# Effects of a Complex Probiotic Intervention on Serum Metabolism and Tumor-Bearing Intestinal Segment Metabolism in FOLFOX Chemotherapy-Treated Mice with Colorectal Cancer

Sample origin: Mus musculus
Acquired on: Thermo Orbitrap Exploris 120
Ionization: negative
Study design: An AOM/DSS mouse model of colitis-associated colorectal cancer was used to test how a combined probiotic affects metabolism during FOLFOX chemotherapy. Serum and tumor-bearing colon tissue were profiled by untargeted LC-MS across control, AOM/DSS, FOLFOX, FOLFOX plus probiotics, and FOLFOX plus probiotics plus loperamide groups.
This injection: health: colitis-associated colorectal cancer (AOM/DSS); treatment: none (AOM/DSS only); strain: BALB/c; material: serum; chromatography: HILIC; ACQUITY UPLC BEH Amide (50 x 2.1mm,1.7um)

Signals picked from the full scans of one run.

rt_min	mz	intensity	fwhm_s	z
1.78	181.086	7.2e5	3	-
1.78	701.411	4.4e5	3	-
1.78	83.063	3.4e5	5	-
1.78	162.022	3.0e5	3	-
1.78	1145.629	2.4e5	4	-
1.78	130.087	2.0e5	9	-
1.79	629.319	1.8e6	5	1
1.79	265.118	1.3e6	3	-
1.79	531.316	9.0e5	3	-
1.79	608.390	7.4e5	5	-
1.79	572.348	7.0e5	7	1
1.79	177.040	5.7e5	13	-
1.79	660.258	3.7e5	5	-
1.79	518.360	2.9e5	5	-
1.79	536.386	2.4e5	3	-
1.79	227.201	2.2e5	12	-
1.80	642.426	1.3e6	6	1
1.80	528.307	1.1e6	6	-
1.80	596.391	1.0e6	5	-
1.80	616.469	1.0e6	3	1
1.80	146.965	7.3e5	7	-
1.80	393.263	5.9e5	5	1
1.80	628.322	5.6e5	5	-
1.80	1123.631	4.6e5	8	-
1.80	552.307	4.5e5	6	-
1.80	151.039	4.1e5	3	-
1.80	113.024	3.8e5	12	-
1.80	1121.628	3.7e5	3	1
1.80	187.097	3.5e5	4	-
1.80	640.411	3.4e5	5	-
1.80	975.570	3.3e5	3	-
1.80	143.034	3.2e5	3	-
1.80	1126.657	2.8e5	7	1
1.80	119.016	2.8e5	8	-
1.80	652.233	2.8e5	5	-
1.80	654.229	2.7e5	5	-
1.80	145.014	2.5e5	9	-
1.80	669.445	2.3e5	4	-
1.80	102.019	1.8e5	9	-
1.80	118.992	1.6e5	5	-
1.80	117.928	1.5e5	10	-
1.81	115.040	1.3e6	9	-
1.81	193.050	1.3e6	4	-
1.81	94.980	1.2e6	10	-
1.81	437.266	1.1e6	3	-
1.81	1099.640	1.0e6	3	-
1.81	457.234	7.4e5	3	-
1.81	616.292	6.3e5	5	-
1.81	1103.662	6.0e5	5	1
1.81	636.259	6.0e5	6	1
1.81	796.367	5.7e5	3	-
1.81	73.029	4.5e5	13	-
1.81	816.337	4.1e5	4	-
1.81	614.275	4.1e5	3	-
1.81	794.352	3.8e5	3	-
1.81	660.302	3.6e5	5	-
1.81	634.262	3.0e5	4	-
1.81	638.321	2.8e5	5	-
1.81	643.311	2.3e5	3	-
1.81	520.245	2.3e5	13	-
1.81	685.350	1.8e5	3	-
1.81	490.293	1.6e5	3	-
1.81	147.012	1.4e5	9	-
1.82	508.339	1.6e6	5	-
1.82	365.232	1.6e6	3	1
1.82	1081.686	1.2e6	4	-
1.82	435.250	9.0e5	4	-
1.82	664.379	8.0e5	5	1
1.82	614.394	7.7e5	5	1
1.82	607.336	7.3e5	5	-
1.82	1125.715	6.8e5	3	-
1.82	514.305	6.7e5	5	-
1.82	259.012	5.1e5	4	-
1.82	1105.742	4.7e5	3	-
1.82	652.454	4.7e5	4	1
1.82	1083.691	4.3e5	3	-
1.82	628.410	3.3e5	5	-
1.82	640.336	3.3e5	5	-
1.82	678.336	3.1e5	4	-
1.82	254.014	2.8e5	13	-
1.82	571.335	2.8e5	5	-
1.82	865.649	2.2e5	6	-
1.82	459.250	2.1e5	4	-
1.82	131.071	1.9e5	5	-
1.82	700.321	1.8e5	4	-
1.82	619.287	1.7e5	4	-
1.83	1079.668	1.8e6	3	1
1.83	506.324	1.3e6	5	-
1.83	538.350	1.2e6	5	1
1.83	544.316	1.1e6	5	1
1.83	433.235	1.0e6	5	-
1.83	792.337	5.2e5	3	-
1.83	664.453	5.0e5	5	1
1.83	889.697	2.5e5	5	-
1.83	630.229	2.3e5	3	-
1.83	740.361	2.3e5	3	-
1.83	641.414	2.2e5	5	-
1.83	541.329	2.1e5	5	-
1.83	570.336	2.0e5	6	-
1.83	111.008	2.0e5	11	-
